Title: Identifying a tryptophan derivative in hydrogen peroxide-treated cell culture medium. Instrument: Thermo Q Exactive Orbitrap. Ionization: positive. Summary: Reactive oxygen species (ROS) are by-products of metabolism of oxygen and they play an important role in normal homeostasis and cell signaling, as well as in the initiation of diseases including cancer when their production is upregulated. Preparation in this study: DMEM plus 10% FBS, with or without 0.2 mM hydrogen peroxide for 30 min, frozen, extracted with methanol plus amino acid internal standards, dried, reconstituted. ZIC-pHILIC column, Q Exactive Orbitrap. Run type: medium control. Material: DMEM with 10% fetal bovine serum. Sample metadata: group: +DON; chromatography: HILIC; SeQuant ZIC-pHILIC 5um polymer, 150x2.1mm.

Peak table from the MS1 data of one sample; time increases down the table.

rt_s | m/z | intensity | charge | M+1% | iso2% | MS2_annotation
273 | 123.0802 | 1.9e6 | 1 | 7 | - |
274 | 124.0523 | 1.0e6 | 1 | 9 | - |
276 | 123.0551 | 1.7e8 | 1 | 7 | - |
277 | 83.0609 | 1.3e6 | - | - | - |
278 | 123.0797 | 2.1e6 | 1 | 7 | - |
284 | 167.0922 | 1.2e7 | - | - | - |
284 | 97.0400 | 8.6e5 | - | - | - |
287 | 123.0304 | 5.8e5 | - | - | - |
287 | 123.0805 | 4.3e5 | - | - | - |
288 | 168.0956 | 8.1e5 | - | - | - |
290 | 158.1536 | 6.9e5 | - | - | - |
295 | 170.1171 | 1.1e6 | - | - | - |
295 | 188.1276 | 6.4e5 | - | - | - |
295 | 152.0495 | 4.9e5 | - | - | - |
295 | 69.0454 | 4.4e5 | - | - | - |
296 | 126.0661 | 9.3e5 | - | - | - |
303 | 148.0965 | 1.5e6 | 1 | 4 | - |
303 | 130.0862 | 1.3e6 | 1 | 4 | - |
312 | 139.0500 | 5.4e5 | - | - | - |
313 | 202.1796 | 7.1e6 | 1 | 12 | - |
316 | 134.0810 | 1.8e6 | - | - | - | C5H12NO3+
316 | 106.0866 | 7.1e5 | 1 | 3 | - |
316 | 116.0708 | 4.4e5 | 1 | 3 | - |
327 | 168.0652 | 8.8e5 | 1 | 5 | - |
334 | 294.2531 | 6.1e5 | - | - | - |
349 | 92.0374 | 5.6e5 | - | - | - |
353 | 268.1030 | 2.7e7 | 1 | 11 | - |
359 | 98.0717 | 4.6e5 | - | - | - |
360 | 138.0338 | 1.8e7 | 1 | 1 | - |
360 | 134.0268 | 1.4e7 | 1 | 4 | 4 | Thiazolidine-4-carboxylic acid, C4H7NO2S [M+H]+
360 | 252.2426 | 5.6e5 | - | - | - |
363 | 88.0220 | 3.4e6 | - | - | - |
364 | 91.0257 | 4.6e6 | 1 | 1 | 4 |
365 | 305.1234 | 7.6e6 | 1 | 14 | - |
365 | 140.0296 | 7.6e5 | - | - | - |
370 | 154.0607 | 9.7e6 | - | - | - |
370 | 220.1173 | 8.4e6 | 1 | 8 | 1 |
370 | 242.0991 | 1.5e6 | 1 | 7 | - |
370 | 132.0655 | 8.0e5 | - | - | - |
373 | 150.1122 | 4.3e6 | 1 | 5 | - |
374 | 171.1487 | 1.6e6 | - | - | - | C9H19N2O+
374 | 160.0965 | 7.2e5 | 1 | 4 | - |
374 | 213.0978 | 5.8e5 | - | - | - |
374 | 155.0641 | 5.6e5 | - | - | - |
376 | 136.0615 | 3.8e6 | 1 | 4 | - |
376 | 158.1173 | 6.3e5 | 1 | 5 | - |
384 | 328.1380 | 4.3e5 | 1 | 13 | - |
386 | 146.0809 | 4.7e5 | 1 | 4 | - |
393 | 114.0663 | 2.1e6 | 1 | 3 | - |
395 | 185.1103 | 7.9e5 | - | - | - |
405 | 171.1124 | 1.3e6 | - | - | - | C8H15N2O2+
406 | 166.1239 | 9.3e5 | - | - | - |
407 | 166.0501 | 1.6e6 | 1 | 8 | - |
407 | 166.0463 | 1.0e6 | 1 | 11 | - |
407 | 148.0390 | 7.4e5 | 1 | 6 | - |
407 | 176.1542 | 7.4e5 | - | - | - |
407 | 188.0313 | 7.2e5 | - | - | - |
407 | 316.1355 | 5.1e5 | - | - | - |
407 | 131.0490 | 4.6e5 | - | - | - |
409 | 212.0944 | 2.1e7 | 1 | 6 | - | C7H18NO4S+
409 | 149.0230 | 2.6e6 | 1 | 6 | - |
409 | 294.1536 | 1.8e6 | 1 | 14 | - |
409 | 176.0704 | 1.1e6 | - | - | - |
409 | 118.0653 | 9.4e5 | 1 | 7 | - |
409 | 331.1276 | 8.2e5 | 1 | 21 | - |
409 | 176.1566 | 6.9e5 | - | - | - |
409 | 107.0494 | 4.2e5 | - | - | - |
410 | 166.0858 | 1.1e8 | 1 | 10 | - |
410 | 120.0807 | 4.0e7 | 1 | 9 | - |
410 | 103.0545 | 3.5e6 | 1 | 6 | - |
410 | 111.0812 | 2.6e6 | - | - | - |
410 | 301.1708 | 8.2e5 | 1 | 8 | - |
410 | 341.1548 | 8.0e5 | 1 | 10 | - |
410 | 149.0595 | 4.6e5 | 1 | 9 | 9 |
411 | 176.1129 | 1.1e8 | 1 | 0 | - |
411 | 129.1045 | 3.4e7 | 1 | 0 | - |
411 | 175.1098 | 8.4e6 | - | - | - |
411 | 128.1013 | 2.1e6 | - | - | - |
411 | 124.0853 | 5.1e5 | - | - | - |
413 | 166.1247 | 1.1e6 | 1 | 9 | - |
413 | 120.1046 | 4.6e5 | - | - | - |
418 | 166.1257 | 5.3e5 | - | - | - |
422 | 119.0719 | 1.5e6 | - | - | - |
427 | 132.0954 | 7.5e5 | - | - | - |
430 | 168.0763 | 5.3e5 | - | - | - |
431 | 124.0870 | 5.5e5 | 1 | 5 | - |
431 | 188.1276 | 4.2e5 | 1 | 7 | - |
433 | 139.0979 | 2.8e6 | 1 | 4 | - |
434 | 132.0749 | 5.2e5 | - | - | - |
435 | 132.1283 | 5.9e5 | - | - | - |
437 | 177.0875 | 1.8e6 | - | - | - |
438 | 132.0737 | 1.4e6 | 1 | 7 | - |
439 | 86.0969 | 2.0e7 | 1 | 6 | - |
441 | 132.1291 | 1.2e6 | - | - | - |
441 | 139.0885 | 8.7e5 | - | - | - |
441 | 139.1480 | 7.2e5 | - | - | - |
443 | 132.1016 | 1.1e8 | 1 | 7 | - |
443 | 139.1187 | 7.0e7 | 1 | 0 | - |
443 | 138.1156 | 2.7e6 | - | - | - |
443 | 209.0914 | 2.1e6 | 1 | 7 | - |
443 | 133.0989 | 7.6e5 | 1 | 7 | - |
443 | 91.1074 | 5.2e5 | - | - | - |
446 | 139.1482 | 8.2e5 | - | - | - |
453 | 204.1225 | 2.9e6 | - | - | - |
453 | 291.0689 | 1.1e6 | 1 | 9 | - |
453 | 130.0499 | 6.3e5 | 1 | 5 | 3 |
455 | 135.0664 | 7.0e6 | - | - | - |
455 | 88.0583 | 7.9e5 | - | - | - |
457 | 168.0894 | 1.1e6 | - | - | - |
457 | 132.1290 | 6.8e5 | - | - | - |
459 | 137.0456 | 3.8e6 | - | - | - |
459 | 269.0870 | 1.4e6 | 1 | 10 | - |
460 | 106.0865 | 9.9e5 | 1 | 2 | - |
460 | 318.1238 | 4.7e5 | 1 | 8 | - |
461 | 132.0739 | 1.0e6 | - | - | - |
461 | 139.0886 | 6.1e5 | - | - | - |
462 | 92.1264 | 4.3e5 | - | - | - |
465 | 132.1290 | 1.4e6 | 1 | 7 | - |
465 | 139.1483 | 9.1e5 | - | - | - |
466 | 138.1156 | 2.5e6 | - | - | - |
466 | 91.1074 | 7.4e5 | - | - | - |
466 | 69.0705 | 5.5e5 | - | - | - |
468 | 132.1017 | 1.1e8 | 1 | 7 | - |
468 | 139.1187 | 7.3e7 | 1 | 0 | - |
468 | 86.0969 | 3.6e7 | 1 | 6 | - |
468 | 92.1106 | 2.9e7 | 1 | 0 | - |
468 | 133.0989 | 1.0e6 | 1 | 6 | - |
469 | 118.0863 | 3.3e7 | 1 | 5 | - |
470 | 139.0890 | 9.0e5 | - | - | - |
470 | 86.0826 | 5.1e5 | - | - | - |
472 | 286.1518 | 4.5e5 | 1 | 10 | - |
473 | 280.1380 | 9.7e5 | 1 | 11 | - |
474 | 139.1480 | 4.4e5 | - | - | - |
478 | 156.0358 | 8.1e5 | - | - | - |
482 | 156.0716 | 1.1e8 | 1 | 0 | 5 |
482 | 150.0580 | 3.7e7 | 1 | 5 | 4 | Methionine, C5H11NO2S [M+H]+
482 | 138.0483 | 2.0e7 | 1 | 12 | 3 |
482 | 133.0316 | 7.2e6 | 1 | 3 | 3 |
482 | 109.0635 | 5.5e6 | - | - | - |
482 | 155.0686 | 4.5e6 | - | - | - |
482 | 104.0531 | 1.9e6 | 1 | 3 | 4 |
482 | 155.0748 | 1.6e6 | - | - | - |
482 | 83.0609 | 1.0e6 | - | - | - |
482 | 107.0657 | 1.0e6 | 1 | 6 | - |
482 | 157.0710 | 6.2e5 | - | - | - |
484 | 188.0701 | 4.7e6 | 1 | 8 | - |
484 | 227.0782 | 5.6e5 | 1 | 11 | - |
485 | 88.0762 | 2.5e7 | 1 | 5 | - |
485 | 205.0965 | 8.1e6 | 1 | 9 | - |
485 | 156.1076 | 9.8e5 | - | - | - |
493 | 198.1960 | 1.4e6 | - | - | - | C11H24N3+
499 | 244.0785 | 4.7e5 | 1 | 7 | - |
501 | 112.0508 | 4.2e5 | 1 | 3 | - |
503 | 144.0653 | 3.2e6 | 1 | 5 | - |
503 | 98.0604 | 2.0e6 | 1 | 5 | - |
503 | 116.0708 | 5.7e5 | 1 | 3 | 3 |
503 | 172.0713 | 4.2e5 | 1 | 4 | - |
514 | 104.0709 | 2.0e6 | - | - | - |
514 | 198.1232 | 4.4e5 | - | - | - |
521 | 129.1021 | 2.8e6 | 1 | 4 | - |
523 | 103.0505 | 5.0e5 | - | - | - |
526 | 257.0734 | 5.1e6 | 1 | 7 | 1 |
527 | 213.0976 | 1.2e6 | - | - | - |
527 | 273.0472 | 8.4e5 | 1 | 7 | 7 |
527 | 118.1093 | 7.6e5 | - | - | - |
527 | 352.1701 | 6.3e5 | 1 | 12 | - |
527 | 124.1247 | 4.3e5 | - | - | - |
532 | 118.0863 | 8.2e7 | 1 | 6 | - |
532 | 124.0999 | 5.1e7 | 1 | 0 | - |
532 | 72.0813 | 1.8e7 | 1 | 0 | - |
532 | 77.0918 | 9.7e6 | 1 | 0 | - |
532 | 123.0967 | 1.6e6 | - | - | - |
532 | 73.0847 | 7.4e5 | - | - | - |
535 | 118.1103 | 4.8e5 | 1 | 9 | - |
538 | 306.0797 | 5.3e5 | - | - | - |
540 | 122.0597 | 2.0e6 | - | - | - |
540 | 72.0724 | 5.5e5 | - | - | - |
543 | 122.1084 | 2.4e6 | - | - | - |
543 | 121.1112 | 9.9e5 | 1 | 4 | - |
543 | 116.0933 | 7.0e5 | - | - | - |
543 | 122.1573 | 4.6e5 | - | - | - |
545 | 122.0106 | 5.4e5 | - | - | - |
545 | 116.0485 | 5.2e5 | - | - | - |
546 | 121.1115 | 1.2e6 | 1 | 3 | - |
548 | 122.0842 | 2.3e8 | 1 | 0 | - |
548 | 121.0874 | 9.3e7 | - | - | - |
548 | 75.0761 | 1.0e7 | - | - | - |
548 | 120.0842 | 4.7e6 | - | - | - |
548 | 74.0791 | 4.3e6 | - | - | - |
548 | 70.0657 | 2.2e6 | - | - | - |
549 | 116.0708 | 5.7e7 | 1 | 16 | 12 |
549 | 119.0808 | 2.5e7 | - | - | - |
549 | 72.0724 | 9.2e5 | - | - | - |
550 | 122.1089 | 1.5e6 | - | - | - |
550 | 121.0629 | 1.2e6 | 1 | 8 | - |
551 | 122.1091 | 2.5e6 | - | - | - |
551 | 121.1117 | 1.2e6 | - | - | - |
551 | 122.1573 | 4.2e5 | - | - | - |
556 | 122.1094 | 1.2e6 | - | - | - |
560 | 83.0609 | 9.4e5 | 1 | 4 | - |
